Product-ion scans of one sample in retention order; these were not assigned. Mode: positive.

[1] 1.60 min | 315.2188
mz:140.064; height:0.746 | mz:145.063; height:0.889 | mz:151.131; height:0.937 | mz:167.081; height:0.889 | mz:186.126; height:0.762 | mz:187.145; height:0.730 | mz:221.158; height:0.730 | mz:221.863; height:0.873 | mz:224.998; height:0.730 | mz:237.883; height:0.794 | mz:242.010; height:0.730 | mz:262.091; height:0.953 | mz:264.963; height:0.762 | mz:270.880; height:1.000 | mz:274.897; height:0.762 | mz:291.192; height:0.778 | mz:304.182; height:0.730 | mz:304.706; height:0.746

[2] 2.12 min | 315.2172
mz:116.067; height:0.572 | mz:122.147; height:0.520 | mz:130.067; height:0.532 | mz:149.018; height:0.532 | mz:196.884; height:0.585 | mz:211.178; height:0.507 | mz:214.968; height:0.545 | mz:219.986; height:0.740 | mz:223.084; height:0.520 | mz:230.866; height:0.636 | mz:239.239; height:0.675 | mz:240.102; height:0.688 | mz:264.193; height:0.572 | mz:267.161; height:0.520 | mz:287.038; height:0.572 | mz:305.152; height:0.715 | mz:306.258; height:0.520 | mz:313.206; height:1.000

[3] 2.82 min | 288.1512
mz:144.107; height:0.174 | mz:146.080; height:0.185 | mz:148.061; height:0.193 | mz:174.020; height:0.178 | mz:174.157; height:0.174 | mz:176.061; height:0.174 | mz:184.079; height:0.182 | mz:184.168; height:0.196 | mz:198.094; height:0.294 | mz:233.122; height:0.189 | mz:236.767; height:0.185 | mz:242.154; height:0.545 | mz:258.041; height:0.185 | mz:269.141; height:0.178 | mz:270.150; height:1.000 | mz:273.218; height:0.280 | mz:274.082; height:0.196 | mz:286.144; height:0.298

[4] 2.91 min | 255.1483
mz:123.042; height:0.923 | mz:154.119; height:0.739 | mz:165.126; height:0.754 | mz:175.009; height:0.708 | mz:182.094; height:0.677 | mz:184.003; height:0.846 | mz:191.041; height:0.693 | mz:195.911; height:0.862 | mz:202.022; height:0.846 | mz:206.047; height:0.693 | mz:207.093; height:0.754 | mz:209.238; height:0.708 | mz:210.062; height:0.677 | mz:213.926; height:0.877 | mz:216.126; height:0.677 | mz:240.206; height:0.846 | mz:241.097; height:0.877 | mz:249.109; height:1.000

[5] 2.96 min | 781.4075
mz:150.068; height:0.694 | mz:490.550; height:0.812 | mz:521.875; height:0.741 | mz:523.306; height:0.694 | mz:536.790; height:0.647 | mz:611.811; height:0.906 | mz:658.841; height:0.718 | mz:667.832; height:0.682 | mz:668.360; height:0.682 | mz:716.907; height:0.659 | mz:759.417; height:0.788 | mz:763.958; height:0.659 | mz:767.423; height:0.894 | mz:767.933; height:1.000 | mz:768.464; height:0.659 | mz:772.425; height:0.788 | mz:773.331; height:0.682 | mz:779.802; height:0.706

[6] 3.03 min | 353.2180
mz:120.985; height:0.408 | mz:123.056; height:0.352 | mz:130.068; height:0.488 | mz:165.144; height:0.368 | mz:167.121; height:0.360 | mz:170.092; height:0.392 | mz:205.165; height:0.384 | mz:221.122; height:0.344 | mz:254.128; height:0.352 | mz:280.124; height:0.368 | mz:291.195; height:0.344 | mz:293.143; height:0.344 | mz:293.169; height:0.344 | mz:311.077; height:0.384 | mz:313.197; height:0.384 | mz:317.916; height:0.344 | mz:348.301; height:0.432 | mz:351.210; height:1.000

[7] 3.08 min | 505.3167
mz:122.987; height:0.949 | mz:175.062; height:0.729 | mz:229.150; height:0.729 | mz:235.043; height:0.949 | mz:241.097; height:0.848 | mz:296.273; height:0.695 | mz:298.156; height:0.881 | mz:311.162; height:0.898 | mz:362.063; height:0.712 | mz:374.046; height:0.762 | mz:399.450; height:0.729 | mz:412.249; height:1.000 | mz:424.996; height:0.780 | mz:442.767; height:0.830 | mz:449.230; height:0.864 | mz:481.291; height:0.830 | mz:501.790; height:0.966 | mz:503.762; height:0.762

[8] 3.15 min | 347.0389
mz:127.151; height:0.194 | mz:168.007; height:0.302 | mz:190.031; height:0.507 | mz:204.911; height:0.239 | mz:241.247; height:0.216 | mz:244.990; height:0.183 | mz:245.999; height:1.000 | mz:246.038; height:0.183 | mz:246.197; height:0.228 | mz:247.008; height:0.339 | mz:247.092; height:0.209 | mz:267.928; height:0.198 | mz:269.072; height:0.478 | mz:283.200; height:0.239 | mz:290.092; height:0.198 | mz:303.059; height:0.429 | mz:320.918; height:0.213 | mz:331.240; height:0.228

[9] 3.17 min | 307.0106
mz:85.988; height:0.329 | mz:121.103; height:0.310 | mz:145.043; height:0.310 | mz:149.094; height:0.342 | mz:157.123; height:0.709 | mz:199.929; height:0.304 | mz:203.028; height:0.627 | mz:219.990; height:1.000 | mz:221.040; height:0.329 | mz:222.008; height:0.342 | mz:228.100; height:0.316 | mz:233.113; height:0.329 | mz:255.157; height:0.316 | mz:261.018; height:0.740 | mz:264.129; height:0.620 | mz:266.165; height:0.304 | mz:304.182; height:0.336 | mz:305.158; height:0.779

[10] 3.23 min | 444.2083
mz:68.988; height:0.416 | mz:98.098; height:0.464 | mz:115.040; height:0.720 | mz:133.065; height:0.360 | mz:142.084; height:0.352 | mz:180.182; height:0.376 | mz:188.014; height:0.424 | mz:213.114; height:0.472 | mz:257.144; height:0.368 | mz:312.181; height:1.000 | mz:313.176; height:0.528 | mz:329.208; height:0.384 | mz:341.241; height:0.600 | mz:356.147; height:0.408 | mz:370.058; height:0.408 | mz:385.973; height:0.384 | mz:414.134; height:0.360 | mz:423.266; height:0.520

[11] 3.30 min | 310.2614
mz:109.101; height:0.305 | mz:120.998; height:0.353 | mz:127.110; height:0.246 | mz:144.052; height:0.353 | mz:165.055; height:0.246 | mz:184.076; height:0.246 | mz:201.083; height:0.401 | mz:219.090; height:0.503 | mz:227.149; height:0.273 | mz:229.069; height:0.353 | mz:235.101; height:0.257 | mz:243.815; height:0.305 | mz:247.084; height:0.252 | mz:249.295; height:0.246 | mz:259.960; height:0.321 | mz:294.315; height:1.000 | mz:295.324; height:0.316 | mz:300.752; height:0.268

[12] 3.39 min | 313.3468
mz:59.058; height:0.157 | mz:109.068; height:0.134 | mz:130.109; height:0.148 | mz:150.824; height:0.132 | mz:157.103; height:0.148 | mz:159.067; height:0.126 | mz:166.910; height:0.146 | mz:180.053; height:0.163 | mz:198.091; height:0.126 | mz:262.139; height:0.137 | mz:288.924; height:0.154 | mz:295.313; height:0.143 | mz:296.192; height:0.176 | mz:296.334; height:1.000 | mz:297.333; height:0.325 | mz:299.890; height:0.137 | mz:311.280; height:0.160 | mz:311.340; height:0.373

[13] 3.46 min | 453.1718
mz:127.054; height:0.789 | mz:133.061; height:0.634 | mz:175.064; height:0.718 | mz:178.057; height:0.676 | mz:243.945; height:0.747 | mz:269.007; height:1.000 | mz:297.054; height:0.676 | mz:321.966; height:0.648 | mz:323.113; height:0.648 | mz:326.078; height:0.648 | mz:326.743; height:0.662 | mz:342.842; height:0.690 | mz:346.151; height:0.676 | mz:375.455; height:0.620 | mz:403.868; height:0.761 | mz:406.496; height:0.634 | mz:442.842; height:0.620 | mz:450.369; height:0.620

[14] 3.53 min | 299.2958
mz:98.990; height:0.136 | mz:133.065; height:0.307 | mz:143.013; height:0.142 | mz:151.081; height:0.164 | mz:203.177; height:0.133 | mz:208.938; height:0.158 | mz:211.203; height:0.130 | mz:213.106; height:0.158 | mz:226.103; height:0.130 | mz:228.237; height:0.161 | mz:257.246; height:0.254 | mz:257.322; height:0.189 | mz:258.250; height:0.142 | mz:258.905; height:0.133 | mz:282.280; height:1.000 | mz:283.012; height:0.155 | mz:283.282; height:0.245 | mz:297.244; height:0.152

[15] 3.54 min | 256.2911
mz:94.912; height:0.260 | mz:135.095; height:0.229 | mz:145.988; height:0.211 | mz:147.067; height:0.216 | mz:149.133; height:0.211 | mz:159.067; height:0.357 | mz:173.085; height:0.211 | mz:174.070; height:0.273 | mz:174.946; height:0.211 | mz:175.063; height:1.000 | mz:176.071; height:0.220 | mz:177.126; height:0.234 | mz:177.158; height:0.211 | mz:188.069; height:0.282 | mz:189.081; height:0.247 | mz:239.144; height:0.260 | mz:254.083; height:0.216 | mz:254.280; height:0.211

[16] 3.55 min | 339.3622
mz:120.080; height:0.142 | mz:144.992; height:0.133 | mz:160.137; height:0.151 | mz:187.967; height:0.124 | mz:228.939; height:0.233 | mz:235.171; height:0.112 | mz:237.106; height:0.106 | mz:261.167; height:0.118 | mz:269.294; height:0.112 | mz:272.267; height:0.112 | mz:296.142; height:0.124 | mz:299.156; height:0.139 | mz:322.347; height:1.000 | mz:323.347; height:0.290 | mz:325.374; height:0.106 | mz:337.103; height:0.145

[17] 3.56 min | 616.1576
mz:187.147; height:0.140 | mz:265.195; height:0.192 | mz:353.687; height:0.156 | mz:409.159; height:0.172 | mz:418.791; height:0.159 | mz:482.260; height:0.146 | mz:485.134; height:0.153 | mz:498.144; height:0.403 | mz:521.479; height:0.143 | mz:539.129; height:0.143 | mz:544.227; height:0.156 | mz:548.968; height:0.140 | mz:557.068; height:0.146 | mz:557.159; height:1.000 | mz:558.165; height:0.659 | mz:559.159; height:0.198 | mz:613.354; height:0.214 | mz:614.182; height:0.370

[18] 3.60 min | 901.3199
mz:286.187; height:0.041 | mz:326.117; height:0.046 | mz:477.887; height:0.041 | mz:511.922; height:0.041 | mz:545.347; height:0.041 | mz:557.161; height:0.111 | mz:581.637; height:0.039 | mz:614.183; height:0.091 | mz:615.165; height:0.068 | mz:616.175; height:1.000 | mz:617.178; height:0.527 | mz:618.177; height:0.174 | mz:619.180; height:0.057 | mz:657.217; height:0.042 | mz:676.227; height:0.049 | mz:686.209; height:0.043 | mz:704.362; height:0.040 | mz:899.351; height:0.063

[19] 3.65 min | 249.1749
mz:92.119; height:0.225 | mz:105.074; height:0.225 | mz:122.027; height:0.211 | mz:133.101; height:0.230 | mz:135.000; height:0.279 | mz:138.057; height:0.230 | mz:139.043; height:0.225 | mz:153.127; height:0.221 | mz:153.152; height:0.221 | mz:159.124; height:0.260 | mz:167.143; height:0.225 | mz:167.198; height:0.270 | mz:184.075; height:0.216 | mz:194.982; height:0.221 | mz:208.206; height:0.466 | mz:209.203; height:0.421 | mz:231.133; height:0.221 | mz:233.189; height:1.000

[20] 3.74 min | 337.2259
mz:144.123; height:0.101 | mz:176.945; height:0.094 | mz:189.004; height:0.100 | mz:203.210; height:0.101 | mz:212.267; height:0.096 | mz:221.950; height:0.092 | mz:265.888; height:0.122 | mz:273.824; height:0.103 | mz:289.914; height:0.114 | mz:290.887; height:0.101 | mz:296.038; height:0.087 | mz:311.258; height:0.109 | mz:314.080; height:0.101 | mz:317.137; height:0.100 | mz:321.800; height:0.120 | mz:322.347; height:1.000 | mz:323.351; height:0.124 | mz:335.211; height:0.101

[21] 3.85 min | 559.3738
mz:48.032; height:0.038 | mz:135.013; height:0.037 | mz:168.197; height:0.036 | mz:199.236; height:0.039 | mz:225.217; height:0.036 | mz:236.839; height:0.037 | mz:270.184; height:0.067 | mz:271.187; height:0.039 | mz:272.201; height:1.000 | mz:273.203; height:0.230 | mz:274.208; height:0.059 | mz:288.196; height:0.687 | mz:289.199; height:0.168 | mz:293.203; height:0.113 | mz:294.175; height:0.039 | mz:310.960; height:0.040 | mz:499.167; height:0.049 | mz:509.994; height:0.037

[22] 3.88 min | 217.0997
mz:57.071; height:0.817 | mz:111.116; height:0.718 | mz:130.083; height:0.578 | mz:150.167; height:0.507 | mz:152.087; height:0.775 | mz:159.065; height:0.859 | mz:160.076; height:0.775 | mz:161.985; height:0.648 | mz:174.989; height:0.606 | mz:180.946; height:0.507 | mz:181.991; height:0.775 | mz:193.006; height:0.521 | mz:194.954; height:0.733 | mz:197.152; height:0.549 | mz:198.156; height:0.521 | mz:208.012; height:0.733 | mz:215.056; height:0.564 | mz:215.086; height:1.000

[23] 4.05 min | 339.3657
mz:92.040; height:0.073 | mz:187.208; height:0.068 | mz:224.983; height:0.068 | mz:251.064; height:0.076 | mz:252.023; height:0.068 | mz:259.174; height:0.081 | mz:282.148; height:0.086 | mz:283.149; height:0.068 | mz:291.169; height:0.071 | mz:296.002; height:0.071 | mz:300.852; height:0.073 | mz:311.998; height:0.069 | mz:317.966; height:0.067 | mz:322.347; height:1.000 | mz:323.348; height:0.161 | mz:337.103; height:0.109 | mz:337.196; height:0.093 | mz:337.239; height:0.094

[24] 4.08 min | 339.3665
mz:151.819; height:0.072 | mz:158.017; height:0.069 | mz:193.007; height:0.078 | mz:201.918; height:0.069 | mz:205.251; height:0.095 | mz:234.147; height:0.069 | mz:235.091; height:0.077 | mz:269.179; height:0.074 | mz:285.808; height:0.072 | mz:292.830; height:0.077 | mz:310.082; height:0.069 | mz:322.098; height:0.086 | mz:322.216; height:0.069 | mz:322.349; height:0.837 | mz:323.345; height:0.149 | mz:337.168; height:0.143 | mz:337.220; height:0.078 | mz:339.372; height:1.000

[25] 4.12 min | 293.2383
mz:124.145; height:0.069 | mz:127.026; height:0.081 | mz:146.863; height:0.077 | mz:158.121; height:0.104 | mz:159.067; height:0.080 | mz:160.133; height:1.000 | mz:181.089; height:0.078 | mz:184.070; height:0.074 | mz:215.137; height:0.085 | mz:225.975; height:0.071 | mz:226.954; height:0.077 | mz:236.102; height:0.110 | mz:252.175; height:0.096 | mz:272.100; height:0.081 | mz:273.222; height:0.157 | mz:291.158; height:0.485 | mz:291.225; height:0.098 | mz:293.242; height:0.915

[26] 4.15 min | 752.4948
mz:135.003; height:0.061 | mz:233.132; height:0.071 | mz:260.126; height:0.068 | mz:267.951; height:0.061 | mz:287.964; height:0.068 | mz:303.122; height:0.062 | mz:322.348; height:0.121 | mz:338.308; height:0.163 | mz:339.373; height:0.173 | mz:361.968; height:0.081 | mz:437.196; height:1.000 | mz:438.197; height:0.374 | mz:439.185; height:0.062 | mz:496.911; height:0.080 | mz:576.837; height:0.075 | mz:614.424; height:0.064 | mz:623.428; height:0.067 | mz:671.628; height:0.089

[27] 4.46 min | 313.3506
mz:146.057; height:0.130 | mz:154.070; height:0.154 | mz:159.069; height:0.513 | mz:160.083; height:0.174 | mz:162.052; height:0.130 | mz:165.966; height:0.136 | mz:170.057; height:0.220 | mz:175.071; height:0.139 | mz:184.076; height:0.588 | mz:191.890; height:0.151 | mz:200.110; height:0.154 | mz:216.101; height:0.180 | mz:243.222; height:0.136 | mz:270.131; height:0.133 | mz:288.093; height:0.154 | mz:296.329; height:1.000 | mz:297.333; height:0.209 | mz:304.189; height:0.133

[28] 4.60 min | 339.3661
mz:135.008; height:0.301 | mz:160.038; height:0.255 | mz:177.125; height:0.250 | mz:186.974; height:0.260 | mz:202.957; height:0.235 | mz:219.113; height:0.219 | mz:236.942; height:0.260 | mz:243.933; height:0.245 | mz:249.179; height:0.240 | mz:280.871; height:0.265 | mz:299.160; height:0.240 | mz:302.183; height:0.332 | mz:313.254; height:0.296 | mz:322.347; height:1.000 | mz:323.345; height:0.587 | mz:326.183; height:0.225 | mz:327.164; height:0.240 | mz:337.231; height:0.321

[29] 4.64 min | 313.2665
mz:128.978; height:0.222 | mz:140.074; height:0.276 | mz:159.074; height:0.310 | mz:172.074; height:0.227 | mz:173.080; height:0.261 | mz:176.075; height:0.296 | mz:185.080; height:0.286 | mz:186.088; height:0.271 | mz:204.838; height:0.227 | mz:206.968; height:0.207 | mz:229.067; height:0.217 | mz:242.274; height:0.212 | mz:247.007; height:0.222 | mz:271.212; height:0.271 | mz:296.333; height:1.000 | mz:297.330; height:0.478 | mz:301.025; height:0.266 | mz:307.784; height:0.251

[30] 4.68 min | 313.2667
mz:113.134; height:0.198 | mz:121.074; height:0.168 | mz:121.975; height:0.160 | mz:125.833; height:0.183 | mz:132.960; height:0.168 | mz:150.086; height:0.176 | mz:162.053; height:0.195 | mz:185.081; height:0.347 | mz:196.203; height:0.206 | mz:198.093; height:0.240 | mz:211.993; height:0.217 | mz:215.148; height:0.176 | mz:216.918; height:0.168 | mz:281.121; height:0.176 | mz:295.222; height:0.172 | mz:296.332; height:1.000 | mz:297.331; height:0.569 | mz:308.755; height:0.168

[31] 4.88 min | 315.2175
mz:98.114; height:0.189 | mz:159.074; height:0.224 | mz:184.075; height:0.171 | mz:198.092; height:0.406 | mz:213.110; height:0.185 | mz:225.153; height:0.178 | mz:233.032; height:0.189 | mz:233.062; height:0.178 | mz:243.989; height:0.189 | mz:271.077; height:0.203 | mz:272.064; height:0.196 | mz:273.770; height:0.174 | mz:283.059; height:0.178 | mz:294.993; height:0.178 | mz:296.333; height:1.000 | mz:297.332; height:0.260 | mz:313.211; height:0.352 | mz:313.356; height:0.890

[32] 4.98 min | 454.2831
mz:98.983; height:0.037 | mz:109.102; height:0.022 | mz:142.029; height:0.037 | mz:198.054; height:0.073 | mz:216.067; height:0.025 | mz:221.226; height:0.029 | mz:282.280; height:0.106 | mz:296.780; height:0.027 | mz:313.273; height:1.000 | mz:313.690; height:0.024 | mz:314.276; height:0.357 | mz:315.284; height:0.035 | mz:393.238; height:0.090 | mz:394.238; height:0.039 | mz:406.724; height:0.023 | mz:436.280; height:0.358 | mz:437.286; height:0.074 | mz:454.289; height:0.609

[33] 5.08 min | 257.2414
mz:48.966; height:0.196 | mz:71.893; height:0.196 | mz:77.098; height:0.243 | mz:121.098; height:0.187 | mz:126.907; height:0.201 | mz:135.121; height:0.192 | mz:136.931; height:0.243 | mz:170.055; height:0.215 | mz:175.063; height:1.000 | mz:186.054; height:0.220 | mz:189.080; height:0.215 | mz:191.138; height:0.187 | mz:195.150; height:0.206 | mz:195.916; height:0.220 | mz:240.126; height:0.252 | mz:253.000; height:0.201 | mz:255.281; height:0.257 | mz:257.245; height:0.201

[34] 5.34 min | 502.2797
mz:163.144; height:0.169 | mz:195.009; height:0.155 | mz:196.892; height:0.217 | mz:203.928; height:0.152 | mz:209.190; height:0.138 | mz:234.870; height:0.159 | mz:339.284; height:0.245 | mz:371.035; height:0.169 | mz:421.091; height:0.145 | mz:437.769; height:0.148 | mz:438.156; height:0.186 | mz:441.231; height:0.193 | mz:443.495; height:0.162 | mz:449.993; height:0.145 | mz:459.250; height:1.000 | mz:460.249; height:0.197 | mz:461.248; height:0.141 | mz:466.107; height:0.186

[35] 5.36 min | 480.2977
mz:136.931; height:0.043 | mz:151.148; height:0.039 | mz:198.058; height:0.039 | mz:216.064; height:0.046 | mz:265.248; height:0.084 | mz:297.068; height:0.039 | mz:308.292; height:0.114 | mz:309.297; height:0.083 | mz:339.287; height:1.000 | mz:340.293; height:0.247 | mz:341.302; height:0.096 | mz:342.314; height:0.051 | mz:419.255; height:0.139 | mz:421.271; height:0.071 | mz:437.267; height:0.103 | mz:462.295; height:0.322 | mz:463.302; height:0.106 | mz:478.178; height:0.042

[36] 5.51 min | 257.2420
mz:61.989; height:0.705 | mz:70.960; height:0.628 | mz:125.098; height:0.577 | mz:127.084; height:0.590 | mz:146.059; height:0.654 | mz:147.073; height:0.564 | mz:156.857; height:0.513 | mz:162.055; height:0.526 | mz:175.061; height:1.000 | mz:176.078; height:0.615 | mz:181.159; height:0.500 | mz:186.056; height:0.782 | mz:217.933; height:0.628 | mz:221.159; height:0.564 | mz:236.991; height:0.551 | mz:237.178; height:0.551 | mz:240.138; height:0.526 | mz:255.281; height:0.667

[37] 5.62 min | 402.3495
mz:136.929; height:0.124 | mz:137.034; height:0.156 | mz:157.078; height:0.156 | mz:160.985; height:0.129 | mz:177.119; height:0.124 | mz:190.899; height:0.150 | mz:217.102; height:0.144 | mz:226.954; height:0.129 | mz:283.261; height:1.000 | mz:283.324; height:0.162 | mz:284.270; height:0.212 | mz:285.267; height:0.221 | mz:301.864; height:0.132 | mz:314.234; height:0.165 | mz:359.139; height:0.124 | mz:373.949; height:0.129 | mz:378.267; height:0.135 | mz:392.355; height:0.156

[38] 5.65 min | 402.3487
mz:148.993; height:0.071 | mz:193.993; height:0.062 | mz:214.233; height:0.067 | mz:261.132; height:0.073 | mz:278.874; height:0.068 | mz:283.264; height:1.000 | mz:284.267; height:0.213 | mz:285.277; height:0.073 | mz:305.996; height:0.087 | mz:306.142; height:0.064 | mz:323.225; height:0.070 | mz:330.788; height:0.083 | mz:341.896; height:0.070 | mz:343.911; height:0.076 | mz:379.243; height:0.065 | mz:383.323; height:0.065 | mz:400.394; height:0.064 | mz:400.707; height:0.067

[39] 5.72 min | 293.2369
mz:82.001; height:0.168 | mz:129.097; height:0.099 | mz:131.079; height:0.099 | mz:140.103; height:0.120 | mz:142.120; height:0.104 | mz:142.137; height:0.101 | mz:149.022; height:0.147 | mz:158.115; height:0.115 | mz:160.134; height:1.000 | mz:161.135; height:0.304 | mz:163.143; height:0.129 | mz:189.050; height:0.108 | mz:227.110; height:0.101 | mz:236.021; height:0.108 | mz:243.899; height:0.106 | mz:257.262; height:0.106 | mz:273.217; height:0.240 | mz:282.230; height:0.131

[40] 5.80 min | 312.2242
mz:89.936; height:0.223 | mz:111.996; height:0.254 | mz:128.829; height:0.316 | mz:146.062; height:0.953 | mz:156.130; height:0.290 | mz:158.932; height:0.259 | mz:174.053; height:0.394 | mz:175.064; height:1.000 | mz:184.074; height:0.254 | mz:186.058; height:0.280 | mz:188.071; height:0.611 | mz:188.120; height:0.270 | mz:228.104; height:0.212 | mz:268.124; height:0.228 | mz:269.066; height:0.233 | mz:270.917; height:0.238 | mz:276.983; height:0.218 | mz:296.332; height:0.332

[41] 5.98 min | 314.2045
mz:129.090; height:0.132 | mz:146.059; height:0.224 | mz:170.096; height:0.489 | mz:175.063; height:0.566 | mz:180.076; height:0.132 | mz:200.073; height:0.142 | mz:214.827; height:0.135 | mz:237.147; height:0.132 | mz:243.858; height:0.142 | mz:245.103; height:0.140 | mz:245.187; height:0.132 | mz:253.260; height:0.137 | mz:276.910; height:0.150 | mz:295.196; height:0.187 | mz:296.330; height:0.264 | mz:300.731; height:0.132 | mz:312.198; height:0.237 | mz:312.233; height:1.000

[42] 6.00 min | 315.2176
mz:81.925; height:0.217 | mz:120.044; height:0.205 | mz:141.126; height:0.225 | mz:166.064; height:0.248 | mz:172.072; height:0.339 | mz:174.054; height:0.225 | mz:175.062; height:0.610 | mz:188.073; height:0.374 | mz:189.079; height:0.225 | mz:200.112; height:0.201 | mz:207.905; height:0.228 | mz:233.110; height:0.205 | mz:246.750; height:0.228 | mz:260.030; height:0.205 | mz:296.329; height:0.559 | mz:313.204; height:0.484 | mz:313.233; height:1.000 | mz:313.357; height:0.827

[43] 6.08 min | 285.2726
mz:66.888; height:0.108 | mz:123.123; height:0.102 | mz:134.985; height:0.133 | mz:137.122; height:0.133 | mz:140.821; height:0.127 | mz:146.062; height:0.154 | mz:162.052; height:0.118 | mz:163.052; height:0.104 | mz:167.122; height:0.106 | mz:172.072; height:0.108 | mz:174.812; height:0.118 | mz:175.062; height:1.000 | mz:175.123; height:0.118 | mz:176.063; height:0.104 | mz:186.025; height:0.106 | mz:186.056; height:0.405 | mz:188.070; height:0.191 | mz:283.224; height:0.270

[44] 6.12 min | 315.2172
mz:99.855; height:0.191 | mz:132.042; height:0.166 | mz:146.061; height:0.166 | mz:149.034; height:0.198 | mz:175.060; height:1.000 | mz:182.979; height:0.194 | mz:186.055; height:0.173 | mz:188.071; height:0.240 | mz:189.080; height:0.265 | mz:190.071; height:0.198 | mz:271.100; height:0.166 | mz:286.067; height:0.194 | mz:296.331; height:0.420 | mz:298.348; height:0.177 | mz:312.200; height:0.208 | mz:313.115; height:0.166 | mz:313.206; height:0.420 | mz:313.357; height:0.417

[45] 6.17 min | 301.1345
mz:123.114; height:0.635 | mz:143.093; height:0.857 | mz:192.072; height:0.793 | mz:215.105; height:0.793 | mz:217.936; height:0.651 | mz:237.261; height:0.762 | mz:241.030; height:0.635 | mz:241.949; height:0.889 | mz:249.993; height:0.699 | mz:255.771; height:0.936 | mz:258.253; height:1.000 | mz:259.768; height:0.746 | mz:266.907; height:0.778 | mz:274.785; height:0.651 | mz:282.247; height:0.730 | mz:285.240; height:0.699 | mz:299.217; height:1.000 | mz:299.302; height:0.635

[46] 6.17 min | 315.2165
mz:45.916; height:0.351 | mz:63.902; height:0.328 | mz:121.063; height:0.344 | mz:126.842; height:0.344 | mz:146.061; height:0.794 | mz:175.061; height:0.939 | mz:186.056; height:0.550 | mz:188.073; height:0.779 | mz:204.944; height:0.450 | mz:228.112; height:0.359 | mz:230.889; height:0.359 | mz:253.916; height:0.481 | mz:273.323; height:0.351 | mz:278.711; height:0.420 | mz:286.272; height:0.367 | mz:297.336; height:0.351 | mz:313.206; height:0.374 | mz:313.358; height:1.000

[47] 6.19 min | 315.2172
mz:138.826; height:0.244 | mz:146.060; height:0.405 | mz:147.076; height:0.234 | mz:149.015; height:0.224 | mz:151.146; height:0.298 | mz:161.046; height:0.239 | mz:170.104; height:0.254 | mz:174.058; height:0.229 | mz:175.065; height:1.000 | mz:187.061; height:0.224 | mz:188.067; height:0.663 | mz:202.092; height:0.278 | mz:225.106; height:0.307 | mz:272.307; height:0.229 | mz:274.060; height:0.229 | mz:296.332; height:0.639 | mz:313.207; height:0.298 | mz:313.359; height:0.551

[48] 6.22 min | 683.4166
mz:293.202; height:0.746 | mz:318.158; height:0.612 | mz:349.145; height:0.612 | mz:431.853; height:0.731 | mz:454.123; height:0.776 | mz:501.972; height:0.716 | mz:512.968; height:0.806 | mz:513.720; height:0.836 | mz:523.973; height:0.642 | mz:554.980; height:0.702 | mz:555.721; height:0.612 | mz:573.903; height:0.627 | mz:583.452; height:0.731 | mz:631.030; height:0.716 | mz:638.776; height:0.686 | mz:674.924; height:0.731 | mz:680.264; height:0.776 | mz:680.485; height:1.000

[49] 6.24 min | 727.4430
mz:133.085; height:0.412 | mz:147.081; height:0.395 | mz:258.141; height:0.395 | mz:271.156; height:0.462 | mz:301.143; height:0.370 | mz:333.181; height:0.387 | mz:338.234; height:0.437 | mz:371.150; height:0.370 | mz:375.078; height:0.370 | mz:417.160; height:0.387 | mz:521.952; height:0.395 | mz:605.168; height:0.504 | mz:661.453; height:0.412 | mz:706.465; height:0.572 | mz:722.687; height:0.404 | mz:723.509; height:1.000 | mz:724.320; height:0.420 | mz:724.505; height:0.538

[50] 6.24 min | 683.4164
mz:132.060; height:0.769 | mz:199.098; height:0.769 | mz:202.161; height:0.750 | mz:241.083; height:0.827 | mz:261.097; height:0.904 | mz:287.134; height:0.942 | mz:291.233; height:0.769 | mz:374.238; height:0.750 | mz:391.205; height:0.788 | mz:396.168; height:1.000 | mz:459.980; height:0.808 | mz:487.105; height:0.846 | mz:534.937; height:0.884 | mz:537.199; height:0.769 | mz:561.458; height:0.846 | mz:562.010; height:0.846 | mz:575.482; height:0.904 | mz:679.494; height:0.769

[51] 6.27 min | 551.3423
mz:141.053; height:0.547 | mz:186.064; height:0.493 | mz:186.091; height:0.587 | mz:219.080; height:0.533 | mz:262.153; height:0.640 | mz:277.175; height:0.507 | mz:303.139; height:1.000 | mz:308.699; height:0.707 | mz:325.235; height:0.587 | mz:332.168; height:0.574 | mz:396.093; height:0.680 | mz:455.030; height:0.600 | mz:498.501; height:0.574 | mz:509.983; height:0.614 | mz:526.996; height:0.547 | mz:528.990; height:0.600 | mz:548.320; height:0.493 | mz:548.856; height:0.507

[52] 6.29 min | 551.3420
mz:139.157; height:0.500 | mz:155.085; height:0.512 | mz:171.063; height:0.489 | mz:177.130; height:0.768 | mz:215.087; height:0.489 | mz:243.126; height:0.547 | mz:260.123; height:0.500 | mz:383.849; height:0.523 | mz:404.024; height:0.547 | mz:425.223; height:0.489 | mz:447.107; height:0.593 | mz:465.241; height:1.000 | mz:476.296; height:0.523 | mz:495.945; height:0.663 | mz:510.932; height:0.535 | mz:526.010; height:0.768 | mz:528.482; height:0.523 | mz:546.063; height:0.616

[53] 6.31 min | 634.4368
mz:132.071; height:0.214 | mz:133.084; height:0.242 | mz:134.089; height:0.237 | mz:134.996; height:0.223 | mz:149.089; height:0.219 | mz:177.106; height:0.219 | mz:247.207; height:0.591 | mz:248.207; height:0.251 | mz:249.210; height:0.214 | mz:279.163; height:0.265 | mz:291.230; height:0.312 | mz:292.235; height:0.214 | mz:380.038; height:0.247 | mz:448.256; height:0.232 | mz:478.439; height:0.232 | mz:617.430; height:1.000 | mz:618.426; height:0.507 | mz:619.434; height:0.288

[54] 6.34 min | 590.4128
mz:133.084; height:0.379 | mz:149.097; height:0.295 | mz:154.869; height:0.178 | mz:177.116; height:0.223 | mz:209.114; height:0.212 | mz:247.207; height:0.424 | mz:253.140; height:0.242 | mz:291.232; height:0.254 | mz:330.875; height:0.197 | mz:447.254; height:0.186 | mz:458.104; height:0.208 | mz:482.242; height:0.186 | mz:542.400; height:0.182 | mz:571.264; height:0.182 | mz:573.397; height:1.000 | mz:574.408; height:0.579 | mz:575.400; height:0.303 | mz:577.435; height:0.208

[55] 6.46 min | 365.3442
mz:61.887; height:0.140 | mz:149.139; height:0.135 | mz:156.961; height:0.111 | mz:233.077; height:0.137 | mz:263.107; height:0.116 | mz:283.309; height:1.000 | mz:284.317; height:0.097 | mz:287.763; height:0.108 | mz:297.085; height:0.111 | mz:300.891; height:0.097 | mz:303.964; height:0.127 | mz:305.854; height:0.127 | mz:306.014; height:0.132 | mz:315.682; height:0.129 | mz:334.956; height:0.119 | mz:337.872; height:0.102 | mz:349.037; height:0.111 | mz:363.177; height:0.102

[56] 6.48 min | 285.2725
mz:95.081; height:0.248 | mz:110.059; height:0.220 | mz:111.046; height:0.225 | mz:118.065; height:0.261 | mz:129.061; height:0.252 | mz:168.070; height:0.216 | mz:172.077; height:0.234 | mz:175.064; height:1.000 | mz:176.076; height:0.330 | mz:179.178; height:0.252 | mz:180.092; height:0.248 | mz:181.151; height:0.225 | mz:186.052; height:0.395 | mz:188.067; height:0.578 | mz:224.056; height:0.243 | mz:228.014; height:0.220 | mz:266.296; height:0.239 | mz:268.258; height:0.243

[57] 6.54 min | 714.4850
mz:99.077; height:0.070 | mz:142.886; height:0.081 | mz:226.218; height:0.067 | mz:239.239; height:0.068 | mz:242.990; height:0.088 | mz:247.249; height:0.068 | mz:265.251; height:0.090 | mz:280.275; height:0.087 | mz:310.998; height:0.082 | mz:315.227; height:0.087 | mz:376.247; height:0.074 | mz:432.859; height:0.071 | mz:575.500; height:0.262 | mz:576.500; height:0.093 | mz:577.518; height:1.000 | mz:578.517; height:0.118 | mz:587.006; height:0.091 | mz:671.435; height:0.068

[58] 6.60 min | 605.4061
mz:158.885; height:0.661 | mz:173.094; height:0.611 | mz:213.981; height:0.780 | mz:226.917; height:0.746 | mz:276.998; height:1.000 | mz:322.769; height:0.763 | mz:330.909; height:0.814 | mz:333.219; height:0.746 | mz:340.864; height:0.695 | mz:351.165; height:0.628 | mz:363.908; height:0.628 | mz:458.959; height:0.729 | mz:462.812; height:0.729 | mz:517.183; height:0.712 | mz:531.003; height:0.695 | mz:542.227; height:0.746 | mz:557.296; height:0.865 | mz:600.388; height:0.763

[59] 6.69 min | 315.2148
mz:46.963; height:0.298 | mz:124.037; height:0.239 | mz:146.060; height:0.220 | mz:147.069; height:0.229 | mz:159.960; height:0.244 | mz:163.167; height:0.288 | mz:169.019; height:0.239 | mz:175.063; height:0.239 | mz:201.900; height:0.322 | mz:211.074; height:0.229 | mz:244.131; height:0.322 | mz:251.047; height:0.273 | mz:257.153; height:0.249 | mz:258.952; height:0.293 | mz:274.075; height:0.229 | mz:296.330; height:0.913 | mz:313.203; height:1.000 | mz:313.358; height:0.634

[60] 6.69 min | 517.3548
mz:111.047; height:0.823 | mz:202.987; height:0.804 | mz:276.171; height:0.882 | mz:290.233; height:0.843 | mz:301.137; height:0.706 | mz:337.848; height:1.000 | mz:371.992; height:0.804 | mz:378.746; height:0.725 | mz:383.170; height:0.941 | mz:391.176; height:0.706 | mz:392.890; height:0.980 | mz:404.827; height:0.706 | mz:408.989; height:0.765 | mz:433.788; height:0.745 | mz:470.968; height:0.862 | mz:475.192; height:0.980 | mz:507.267; height:0.921 | mz:515.296; height:0.921

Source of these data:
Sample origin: Pseudomonas
MS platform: maXis
Preparation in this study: Bacterial cultures extracted with ethyl acetate or methanol; LC-MS on a maXis qTOF.
Extract: methanol
Project: Pseudomonas Isolates HumanLung CF
